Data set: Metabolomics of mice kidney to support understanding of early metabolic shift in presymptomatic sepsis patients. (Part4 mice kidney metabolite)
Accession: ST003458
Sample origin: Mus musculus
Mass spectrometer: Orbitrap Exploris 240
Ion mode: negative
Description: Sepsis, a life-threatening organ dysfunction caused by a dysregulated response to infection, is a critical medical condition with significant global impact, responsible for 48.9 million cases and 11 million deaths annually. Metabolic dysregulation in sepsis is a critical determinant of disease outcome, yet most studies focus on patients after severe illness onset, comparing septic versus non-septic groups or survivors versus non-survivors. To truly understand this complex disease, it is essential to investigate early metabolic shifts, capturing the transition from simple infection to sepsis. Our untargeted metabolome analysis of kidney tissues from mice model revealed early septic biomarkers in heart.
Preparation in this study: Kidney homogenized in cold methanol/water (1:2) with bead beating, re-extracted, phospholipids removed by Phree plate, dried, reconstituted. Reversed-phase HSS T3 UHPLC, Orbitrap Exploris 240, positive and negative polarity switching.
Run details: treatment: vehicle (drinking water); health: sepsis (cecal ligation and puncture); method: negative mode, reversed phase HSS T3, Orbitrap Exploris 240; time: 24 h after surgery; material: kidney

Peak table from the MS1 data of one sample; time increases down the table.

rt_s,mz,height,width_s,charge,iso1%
397,413.204,1.3e5,3,-,-
397,454.167,1.3e5,3,-,-
397,380.182,1.2e5,3,-,-
397,505.242,1.0e5,3,-,-
397,272.161,9.9e4,4,-,-
397,668.399,9.9e4,3,-,-
397,619.236,9.6e4,3,-,-
397,448.170,9.4e4,7,-,-
397,615.410,8.5e4,3,-,-
397,645.419,8.5e4,3,-,-
397,475.176,3.8e5,3,1,26
397,416.194,3.7e5,3,1,25
397,399.273,3.6e5,3,1,17
397,371.266,3.1e5,3,1,22
397,517.195,2.2e5,3,-,-
397,387.225,1.9e5,3,-,-
397,423.201,1.6e5,3,1,23
397,350.172,1.6e5,3,-,-
397,380.230,1.5e5,3,1,27
397,439.179,1.3e5,3,-,-
397,366.146,1.2e5,4,-,-
397,403.201,8.5e4,7,-,-
397,450.222,8.0e4,3,-,-
397,449.206,5.6e4,4,-,-
398,333.113,3.2e5,3,-,-
398,515.234,2.9e5,3,1,27
398,407.206,2.7e5,3,-,-
398,501.218,2.7e5,3,1,20
398,437.218,1.4e5,7,-,-
398,417.235,1.3e5,4,-,-
398,447.106,1.3e5,3,-,-
398,501.283,1.2e5,3,1,48
398,464.236,8.4e4,5,-,-
398,439.214,5.7e4,5,-,-
399,373.123,3.4e5,3,-,-
399,705.407,3.3e5,3,1,38
399,732.426,2.4e5,3,1,40
399,783.424,2.4e5,3,-,-
399,669.431,2.1e5,3,-,-
399,715.436,2.0e5,3,-,-
399,375.131,1.7e5,3,-,-
399,421.137,1.5e5,3,-,-
399,357.214,1.5e5,5,-,-
399,489.124,1.5e5,3,-,-
399,434.226,1.5e5,3,1,29
399,229.119,1.1e5,3,-,-
399,336.989,7.7e4,3,-,-
399,409.203,7.7e4,3,-,-
399,421.209,7.1e4,3,-,-
399,728.347,6.9e4,3,-,-
399,749.347,6.6e4,3,-,-
399,616.282,5.8e4,3,-,-
399,605.331,5.7e4,3,-,-
399,360.178,2.9e5,3,-,-
399,423.173,2.3e5,3,-,-
399,326.209,2.0e5,3,-,-
399,398.151,1.5e5,3,-,-
399,406.183,1.1e5,3,-,-
399,334.123,8.8e4,3,-,-
399,446.158,8.0e4,5,-,-
399,556.260,5.6e4,4,-,-
400,316.188,2.4e5,3,-,-
400,428.202,2.2e5,5,1,25
400,350.185,2.1e5,5,-,-
400,531.211,1.8e5,3,-,-
400,598.271,1.6e5,3,-,-
400,357.178,1.4e5,3,-,-
400,514.325,1.2e5,3,-,-
400,159.066,1.1e5,3,-,-
400,453.195,1.1e5,3,-,-
400,442.267,1.0e5,4,-,-
400,484.278,1.0e5,3,-,-
400,279.084,9.6e4,3,-,-
400,429.235,9.1e4,8,-,-
400,543.265,8.6e4,6,-,-
400,352.182,6.1e4,5,-,-
400,522.255,5.8e4,3,-,-
401,373.188,4.0e5,3,1,20
401,314.209,2.6e5,5,1,17
401,360.214,2.2e5,5,1,17
401,328.224,1.8e5,3,-,-
401,456.283,1.6e5,3,-,-
401,241.119,1.4e5,3,-,-
401,604.357,8.7e4,2,-,-
401,368.036,3.8e5,3,-,-
401,344.183,2.9e5,3,-,-
401,370.033,2.5e5,3,-,-
401,558.388,2.3e5,3,-,-
401,342.088,2.1e5,3,-,-
401,345.096,2.0e5,3,-,-
401,379.146,1.9e5,3,-,-
401,386.099,1.8e5,3,-,-
401,540.263,1.8e5,5,-,-
401,369.043,1.8e5,3,-,-
401,411.084,1.7e5,3,-,-
401,384.099,1.6e5,3,-,-
401,279.148,1.6e5,3,-,-
401,359.140,1.5e5,3,-,-
401,401.071,1.3e5,3,-,-
401,456.081,9.8e4,3,-,-
